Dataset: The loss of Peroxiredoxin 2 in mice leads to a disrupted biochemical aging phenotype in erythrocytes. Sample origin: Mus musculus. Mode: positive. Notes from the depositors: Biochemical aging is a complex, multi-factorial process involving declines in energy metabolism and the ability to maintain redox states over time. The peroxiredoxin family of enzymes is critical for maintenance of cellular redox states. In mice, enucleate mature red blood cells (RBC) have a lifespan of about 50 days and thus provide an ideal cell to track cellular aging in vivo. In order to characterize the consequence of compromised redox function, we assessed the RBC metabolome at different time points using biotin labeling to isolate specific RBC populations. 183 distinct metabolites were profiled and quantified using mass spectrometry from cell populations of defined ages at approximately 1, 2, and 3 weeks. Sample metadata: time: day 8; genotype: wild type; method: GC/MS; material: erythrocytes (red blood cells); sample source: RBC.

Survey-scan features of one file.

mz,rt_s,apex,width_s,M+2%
354.9,866,1.4e5,1,-
222.9,866,6.8e4,1,-
428.9,867,1.4e5,2,-
402.1,867,6.6e4,2,-
222.2,867,6.5e4,4,-
211.1,867,7.2e4,3,-
206.1,867,2.1e5,2,-
121.1,867,6.2e4,4,-
220.2,868,7.9e4,2,-
313.2,868,6.3e4,5,-
431.1,868,9.5e4,1,-
105.1,868,7.0e4,1,-
95.1,869,7.3e4,4,-
118.1,869,6.7e4,1,-
295.2,869,6.6e4,1,-
144.9,869,6.0e4,3,-
266.0,869,8.7e4,3,-
250.2,869,6.9e4,1,-
56.1,869,6.6e4,5,-
190.7,869,1.4e5,1,-
57.2,869,6.4e4,3,-
324.5,869,9.4e4,2,-
131.2,869,8.5e4,1,-
354.3,869,6.2e4,2,-
69.1,870,7.2e4,2,-
190.1,870,6.5e4,2,-
133.8,870,6.4e4,3,-
129.1,870,6.1e4,1,-
219.2,870,7.5e4,2,-
266.7,870,1.5e5,2,-
400.9,870,9.2e4,1,-
327.8,870,8.7e4,2,-
269.2,870,8.1e4,1,-
328.7,870,6.3e4,2,-
399.6,870,9.2e4,1,-
71.2,870,6.1e4,4,-
248.7,871,7.3e4,1,-
148.9,871,1.1e5,2,-
134.2,871,7.1e4,3,-
77.0,871,6.2e4,2,-
72.2,871,1.7e5,4,-
343.2,871,1.7e5,2,-
149.2,871,1.3e5,4,-
165.0,871,5.9e4,3,-
192.1,872,1.3e5,6,-
328.0,872,7.8e4,3,-
203.2,872,7.5e4,3,-
189.1,872,7.2e4,2,-
59.1,872,1.1e5,9,-
96.9,872,1.0e5,2,-
344.0,872,1.0e5,2,-
179.1,873,7.9e4,4,-
81.1,873,7.5e4,2,-
223.1,873,7.9e4,1,-
71.7,873,7.8e4,2,-
278.9,873,6.4e4,2,-
340.3,873,1.2e5,1,-
339.4,873,6.1e4,3,-
145.8,873,6.0e4,1,-
116.9,874,9.1e4,4,-
399.0,874,6.9e4,2,-
353.9,874,6.6e4,1,-
121.0,874,7.7e4,2,-
77.1,874,7.3e4,2,-
82.2,874,6.1e4,1,-
119.0,874,1.1e5,8,-
163.0,874,8.5e4,1,-
95.1,874,6.8e4,4,-
357.2,874,6.1e4,1,-
415.1,874,9.4e4,5,-
145.2,874,7.5e4,7,-
204.9,875,1.6e5,4,-
253.1,875,1.0e5,2,-
326.1,875,1.2e5,7,-
119.3,875,8.0e4,3,-
339.0,875,7.1e4,3,-
417.1,875,6.0e4,2,-
430.1,875,1.1e5,2,-
176.5,875,8.0e4,2,-
313.0,875,7.0e4,1,-
204.0,876,8.2e4,2,-
294.9,876,6.1e4,1,-
204.4,876,1.4e5,4,-
340.5,876,1.8e5,4,-
299.2,876,1.0e5,1,-
329.1,876,7.0e4,3,-
190.3,876,1.2e5,1,-
71.8,876,8.8e4,1,-
81.0,876,7.4e4,1,-
131.3,876,6.9e4,6,-
428.8,877,1.3e5,5,-
269.0,877,6.7e4,3,-
280.3,877,1.5e5,5,-
219.1,877,1.1e5,3,-
313.2,877,8.6e4,2,-
430.4,877,6.5e4,2,-
311.0,877,6.1e4,1,-
415.2,877,1.5e5,2,-
343.5,878,8.6e4,1,-
329.0,878,6.9e4,2,-
